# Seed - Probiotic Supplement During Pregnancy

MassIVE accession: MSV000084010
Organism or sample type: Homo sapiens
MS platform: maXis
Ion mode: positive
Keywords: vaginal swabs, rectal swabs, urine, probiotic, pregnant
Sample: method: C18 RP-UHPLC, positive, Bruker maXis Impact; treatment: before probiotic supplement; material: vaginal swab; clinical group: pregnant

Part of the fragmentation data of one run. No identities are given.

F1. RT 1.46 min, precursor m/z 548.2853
# large, 33-100%
484.2859,548.2858
# medium, 8-33%
175.1180,190.0503,210.0453,229.1286,230.1353,239.1391,337.1039,428.2203,457.2636,485.2909
# small, 0-8%
86.0949,233.0779,262.1136,269.1183,307.1647,338.1054,339.1112,342.2151,355.1896,357.2232

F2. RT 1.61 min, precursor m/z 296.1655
# large, 33-100%
136.0734
# medium, 8-33%
91.0524,112.0857,119.0464,137.0768,211.1158
# small, 0-8%
70.0644,92.0545,120.0497,120.0804,127.0868,132.0773,138.0662,139.0366,147.0440,152.0698,169.0959,169.1153,170.0600,210.1344,228.1430,246.1524

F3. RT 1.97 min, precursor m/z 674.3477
# large, 33-100%
674.3448
# medium, 8-33%
175.1162,240.0967,258.1060
# small, 0-8%
101.0699,112.0370,134.9991,243.1329,259.1084,326.1708,343.1967,354.1610,361.2368,371.1943,400.2147

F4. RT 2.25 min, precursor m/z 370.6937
# large, 33-100%
120.0787
# medium, 8-33%
84.0785,129.1002,136.0736,141.1003,164.1063,166.0850,194.1141,207.1114,230.1360,237.1186,269.1343,327.2077,350.2069
# small, 0-8%
96.0417,121.0804,127.0331,167.0770,200.0649,251.1178,255.1494,306.1613

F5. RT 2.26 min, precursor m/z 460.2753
# large, 33-100%
187.1425
# medium, 8-33%
86.0940,133.0569,142.1215,215.1385,216.1400,246.1417
# small, 0-8%
101.0698,136.0723,137.0576,138.0535,140.0671,188.1449,229.1178,230.1161,230.1505,237.1199,262.1160,280.1250,373.1744,374.1768,458.2115

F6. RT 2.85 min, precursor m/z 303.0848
# large, 33-100%
159.0893
# medium, 8-33%
123.0412,130.0622,132.0782,142.0640,144.0771,151.0368,160.0929,170.0559
# small, 0-8%
84.0794,114.0547,116.0709,119.0469,125.0706,129.1003,145.0826,147.0427,165.0528,172.0730,222.1484,285.1206

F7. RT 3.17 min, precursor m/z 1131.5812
# large, 33-100%
438.2340
# medium, 8-33%
244.1278,341.1798,439.2357,1075.5747,1076.0751
# small, 0-8%
126.0525,195.1099,342.1891,380.1499,420.2213,440.2411,606.3253,750.3859,878.4362,1006.5414,1076.5884

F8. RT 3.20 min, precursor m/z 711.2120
# large, 33-100%
249.1110,549.1578,711.2125
# medium, 8-33%
129.1001,250.1147,550.1615
# small, 0-8%
86.0942,110.0689,120.0787,169.0981,173.1252,181.0477,205.0976,219.1174,226.1163,227.1036,231.0930,244.0928,267.1196,284.1954,355.1667,551.1598

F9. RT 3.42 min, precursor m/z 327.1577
# large, 33-100%
137.0567,266.2095,284.2199,325.1996
# medium, 8-33%
120.0788,133.0631,151.0737,163.0722,167.0364,169.0506,171.0773,185.0446,198.1476,211.0616,229.0738,243.0861,247.0855,283.1192,301.1316
# small, 0-8%
131.0462,139.0047,180.1363

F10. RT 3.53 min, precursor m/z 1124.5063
# large, 33-100%
1124.5067
# medium, 8-33%
1118.4957,1118.8301
# small, 0-8%
159.0906,1102.5106,1103.8303,1104.4928,1109.1588,1109.5009,1109.8362,1110.1674,1110.5057,1110.8394,1111.1666,1112.5162,1112.8490,1113.1759,1117.8297,1118.1676,1119.1611,1119.4974,1119.8351

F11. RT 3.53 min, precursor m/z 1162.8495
# large, 33-100%
1162.8458
# medium, 8-33%
1148.1693,1156.5155,1156.8463,1157.1837,1157.5103
# small, 0-8%
843.3811,843.6325,843.8860,1119.1742,1124.1821,1124.5143,1124.8431,1125.1691,1142.1747,1147.5281,1147.8588,1148.5103,1148.8323,1151.8479,1157.8485,1158.1740

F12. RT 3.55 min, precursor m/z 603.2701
# large, 33-100%
227.0578,245.0680,415.1636
# medium, 8-33%
181.0481,263.0785,416.1656
# small, 0-8%
129.1007,228.0607,246.0723,264.0799,417.1713

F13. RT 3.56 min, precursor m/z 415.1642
# large, 33-100%
209.0485,227.0571,245.0681
# medium, 8-33%
153.0198,170.0589,188.0690,263.0794
# small, 0-8%
173.0539,189.0425,191.0350,228.0592,246.0706,270.1973,277.1454,333.1487

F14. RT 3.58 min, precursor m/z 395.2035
# large, 33-100%
395.2033
# medium, 8-33%
263.1170
# small, 0-8%
114.0891,129.1017,322.1907,393.1878,393.2325

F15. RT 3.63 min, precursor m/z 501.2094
# large, 33-100%
501.2098
# medium, 8-33%
499.1935
# small, 0-8%
84.0796,129.0998,137.0759,140.0676,181.0497,195.0821,200.1381,221.1149,222.1195,263.1343,291.2032,310.1316,373.1497,441.2262,499.2502

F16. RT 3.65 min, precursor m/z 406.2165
# large, 33-100%
406.2160
# small, 0-8%
185.0015,207.9935,387.1951,391.2061

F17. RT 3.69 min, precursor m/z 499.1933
# large, 33-100%
499.1915
# medium, 8-33%
120.0792,471.2526,497.1783,497.2345,497.2766
# small, 0-8%
86.0940,129.1011,140.0665,149.0592,151.0384,167.1168,179.1199,181.0430,191.1147,227.1059,266.1309,276.1342,306.1789,309.1275,321.1690

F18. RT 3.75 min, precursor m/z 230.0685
# large, 33-100%
105.0317,149.0577,160.9891,178.9997
# medium, 8-33%
116.9999,150.0602,165.9914,197.0098
# small, 0-8%
77.0337,92.9976,95.0424,100.9910,106.0335,145.0119,145.0847,147.9819,163.0249,183.9994,215.0230

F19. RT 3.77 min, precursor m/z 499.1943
# large, 33-100%
151.0370,499.1932
# medium, 8-33%
152.0398,153.0540,169.0470,185.0786
# small, 0-8%
109.0271,125.0592,154.0591,186.0817,295.0794,313.0904,497.2715

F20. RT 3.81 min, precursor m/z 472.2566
# large, 33-100%
472.2553
# medium, 8-33%
469.2793
# small, 0-8%
86.0950,120.0805,137.0589,144.0741,159.1164,166.0913,205.0801,221.0834,247.0590,251.1193,469.2418,470.2477

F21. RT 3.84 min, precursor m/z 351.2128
# large, 33-100%
351.2132
# medium, 8-33%
333.2025
# small, 0-8%
120.0789,167.0671,192.1028,207.1363,227.0987,235.0896,251.1226,334.2064,349.1624,349.1937

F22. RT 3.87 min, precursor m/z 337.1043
# large, 33-100%
335.1815
# medium, 8-33%
337.1034
# small, 0-8%
97.0630,109.0615,179.0018,179.1284,235.0924,290.1793,319.1853,335.0592

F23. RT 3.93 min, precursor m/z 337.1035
# large, 33-100%
335.1822
# medium, 8-33%
160.9891,337.1026
# small, 0-8%
105.0699,120.0784,168.1133,317.1726

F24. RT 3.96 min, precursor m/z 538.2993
# large, 33-100%
538.2985
# medium, 8-33%
535.2933,536.3083
# small, 0-8%
84.0792,121.0600,129.1015,152.0363,195.1070,235.1455,263.1362,304.1735,309.1638,323.1435,397.2145,535.2393

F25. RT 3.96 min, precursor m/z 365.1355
# large, 33-100%
363.1768,363.2199,365.1343
# medium, 8-33%
105.0660,110.0698,120.0790,170.0611,170.1510,233.1225,250.1146,349.1711,349.1984

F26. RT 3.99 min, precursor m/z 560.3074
# large, 33-100%
560.3098
# small, 0-8%
129.0989,141.1029,163.1098,183.1087,237.1100,277.1003,305.1342,335.1798,337.1018,347.1450,347.1809,349.1585,349.2071,351.2158,359.1465,387.2113,557.3000,557.8085,558.2798

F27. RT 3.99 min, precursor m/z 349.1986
# large, 33-100%
349.1992
# medium, 8-33%
192.1498,193.0480,216.0994,230.1624,251.1252,279.1560,333.1967,347.1820

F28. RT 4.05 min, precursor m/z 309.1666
# large, 33-100%
309.1658
# medium, 8-33%
93.0691,138.1247,156.0737,249.1957,267.2042,292.2256
# small, 0-8%
105.0667,108.0427,123.0754,130.0621,263.0780,293.2325,307.1479

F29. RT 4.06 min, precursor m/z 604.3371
# large, 33-100%
604.3380
# small, 0-8%
86.0954,110.0687,120.0786,129.1026,136.0730,169.1324,197.1672,215.1302,313.1270,325.1962,337.1053,375.1696,380.1166,391.1654,391.2124,394.2345,410.1309,601.3225,601.8438

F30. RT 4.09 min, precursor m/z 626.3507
# large, 33-100%
623.0339,626.3509
# medium, 8-33%
541.0090,624.0352
# small, 0-8%
477.0010,478.9910,540.0173,559.0239,622.0314

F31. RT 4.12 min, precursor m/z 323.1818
# large, 33-100%
323.1815
# medium, 8-33%
321.1627
# small, 0-8%
93.0671,249.1462,305.1721

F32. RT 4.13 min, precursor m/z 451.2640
# large, 33-100%
451.2669
# medium, 8-33%
435.2697,449.2123,449.2514
# small, 0-8%
99.9850,107.0472,175.1223,194.0912,241.0700,288.1673,307.1487,335.1506,433.2201,433.2592

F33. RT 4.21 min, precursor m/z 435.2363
# large, 33-100%
433.2208,433.2495,435.2361
# medium, 8-33%
240.1938
# small, 0-8%
136.0745,149.0567,261.1402,335.1843,417.2241,417.2686,419.2413

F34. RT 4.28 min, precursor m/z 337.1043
# large, 33-100%
335.1818
# medium, 8-33%
337.1032

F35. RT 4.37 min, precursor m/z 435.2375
# large, 33-100%
433.2227,435.2365
# medium, 8-33%
419.2696
# small, 0-8%
359.1832,378.2359

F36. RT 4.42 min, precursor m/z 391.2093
# large, 33-100%
391.2094
# medium, 8-33%
157.0854,231.1221,389.1919
# small, 0-8%
111.0794,139.0723,213.1084,217.1446,218.1475,233.1221,250.1112,355.2094,373.1996

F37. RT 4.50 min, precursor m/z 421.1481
# large, 33-100%
421.1469
# medium, 8-33%
419.2398
# small, 0-8%
125.0941,129.1004,135.0018,144.0786,279.1606,319.1540,333.1096,335.1841,418.2253,419.1958

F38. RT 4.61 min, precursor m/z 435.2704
# large, 33-100%
435.2711
# medium, 8-33%
319.1512,433.2230,433.2527
# small, 0-8%
149.0585,192.1370,228.1265,250.1241,335.1796,377.1916,417.2199,417.2653

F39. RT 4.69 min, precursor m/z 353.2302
# large, 33-100%
353.2298
# medium, 8-33%
351.2130
# small, 0-8%
107.0834,131.0857,137.0432,177.1270,195.1000,223.1033,229.0706,235.1250,251.0946,269.1050,287.1238,335.1938

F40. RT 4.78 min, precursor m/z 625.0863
# large, 33-100%
622.0316
# medium, 8-33%
540.0078,623.0345
# small, 0-8%
393.9697,477.9900,558.0184

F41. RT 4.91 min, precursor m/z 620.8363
# large, 33-100%
477.9902,540.0074
# medium, 8-33%
217.1356,331.9517,393.9717,413.9766,415.9724,455.9880,475.9948,541.0099,558.0168
# small, 0-8%
86.0950,104.0505,129.1012,172.1153,289.9414,291.9388,311.9470,351.9600,457.9860,478.9950,559.0163

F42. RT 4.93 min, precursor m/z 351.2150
# large, 33-100%
351.2150
# medium, 8-33%
349.1983
# small, 0-8%
150.0921,174.9754,349.1645

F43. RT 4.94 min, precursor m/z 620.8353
# large, 33-100%
477.9903,540.0078,558.0205
# medium, 8-33%
331.9534,393.9714,413.9768,415.9726,455.9890,475.9944,541.0104
# small, 0-8%
129.1011,217.1373,269.9359,287.9461,289.9417,291.9364,333.9502,351.9567,353.9561,395.9680,457.9843,478.9893

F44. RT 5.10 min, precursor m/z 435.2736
# large, 33-100%
435.2721
# medium, 8-33%
433.2201,433.2560
# small, 0-8%
125.0959,286.1971,323.1870,389.2337,417.2679

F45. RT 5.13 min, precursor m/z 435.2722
# large, 33-100%
435.2732
# medium, 8-33%
433.2602
# small, 0-8%
265.1062,432.2698,433.2159

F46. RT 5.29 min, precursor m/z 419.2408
# large, 33-100%
419.2410
# medium, 8-33%
417.2669
# small, 0-8%
417.2278

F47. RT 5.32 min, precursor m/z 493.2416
# large, 33-100%
493.2419
# medium, 8-33%
491.2619,491.2985
# small, 0-8%
161.0938,193.1178,207.1033,249.1141,490.3380

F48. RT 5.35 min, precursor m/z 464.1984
# large, 33-100%
233.0771,347.1125,464.1954
# medium, 8-33%
348.1180,420.3129,461.2188,461.2498,461.2837,462.2492,462.2829

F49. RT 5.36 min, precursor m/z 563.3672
# large, 33-100%
561.3445
# medium, 8-33%
267.1608,377.2275,419.2436,447.2721,503.2981,505.3123,560.3148
# small, 0-8%
447.2069

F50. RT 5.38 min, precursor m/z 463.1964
# large, 33-100%
463.1972
# medium, 8-33%
276.1986,347.1131,461.2913
# small, 0-8%
133.1021,135.1160,227.1266,249.1076,255.1587,277.2047,317.1730,460.3451,461.2527

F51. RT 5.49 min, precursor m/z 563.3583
# large, 33-100%
561.3445,563.3581
# medium, 8-33%
383.2943,384.2993,560.3244
# small, 0-8%
165.0887,363.2180,389.2205,403.2410,447.2783,517.2798

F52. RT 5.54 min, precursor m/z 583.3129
# large, 33-100%
583.3106
# medium, 8-33%
227.1277,395.2070,409.2215,423.2000,580.3554,581.2913,581.3422
# small, 0-8%
125.0932,211.0945,245.1399,307.1954,499.1860,558.0133

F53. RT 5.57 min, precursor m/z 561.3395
# large, 33-100%
559.3300,561.3444
# medium, 8-33%
110.0680,129.1005,335.1829
# small, 0-8%
93.0701,175.0724,401.2182,503.2955,505.3171

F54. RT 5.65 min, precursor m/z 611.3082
# large, 33-100%
611.3068
# medium, 8-33%
211.0935,423.1988
# small, 0-8%
86.0946,125.0943,133.0963,147.0801,189.1124,197.0794,213.1127,227.1281,415.2263,424.2035,437.2157,438.2163,608.3586,609.3259

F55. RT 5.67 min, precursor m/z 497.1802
# large, 33-100%
497.1796
# medium, 8-33%
233.0783,381.0951
# small, 0-8%
157.0824,234.0812,235.0804,351.1816,375.1450,382.0995,495.2957

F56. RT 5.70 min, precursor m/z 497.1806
# large, 33-100%
233.0773,497.1803
# medium, 8-33%
381.0954
# small, 0-8%
129.0493,157.0795,234.0805,277.0652,305.0982,382.1025,383.1057,495.2929

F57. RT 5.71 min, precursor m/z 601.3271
# large, 33-100%
598.3324,599.3373
# medium, 8-33%
123.0782,125.0938,171.1003,227.1257,410.2243,413.2248,437.2179,438.2182
# small, 0-8%
243.1188,365.1404,397.2247,409.2220,411.2400,416.2405,597.3301

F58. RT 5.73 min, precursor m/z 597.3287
# large, 33-100%
597.3282
# medium, 8-33%
211.0943,409.2207,437.2176
# small, 0-8%
107.0837,125.0947,171.1006,172.1052,183.0977,189.1065,227.1037,227.1267,249.1101,387.2408,388.2399,395.2084,410.2226,411.2260,415.2343,416.2389,438.2224,595.3478

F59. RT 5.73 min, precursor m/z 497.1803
# large, 33-100%
497.1795
# medium, 8-33%
129.0497,277.0683,375.1429
# small, 0-8%
233.0767,248.1379,291.2030,317.0974,495.2662,495.2998

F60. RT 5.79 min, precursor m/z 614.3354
# large, 33-100%
311.2588
# medium, 8-33%
220.0366,227.1295,312.2628,437.1947
# small, 0-8%
81.0682,97.0964,167.1075,188.0929,189.1253,221.0297,268.0564,311.2029,439.2344,611.3478,612.3592,614.3397

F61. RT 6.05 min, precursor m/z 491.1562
# large, 33-100%
105.0321,149.0586,334.0968,475.1094
# medium, 8-33%
150.0621,160.9900,179.0007,249.0431,267.0541,335.0996,371.0814,476.1113
# small, 0-8%
106.0354,197.0121,273.0770,327.0554,345.0650,353.0712,372.0856,389.0917,477.1142

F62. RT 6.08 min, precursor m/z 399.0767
# large, 33-100%
149.0584,160.9879,179.0000,355.2177,373.2267
# medium, 8-33%
105.0312,109.1009,197.0118,215.0242,267.0530,319.1973,337.2055,338.2052,356.2216,361.2306,371.0809,374.2275,379.3230,399.0744
# small, 0-8%
249.0440,307.1947,337.1000

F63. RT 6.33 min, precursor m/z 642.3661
# large, 33-100%
339.2900
# medium, 8-33%
220.0356,340.2944
# small, 0-8%
188.0923,265.2543,268.0596,286.0677,341.2938
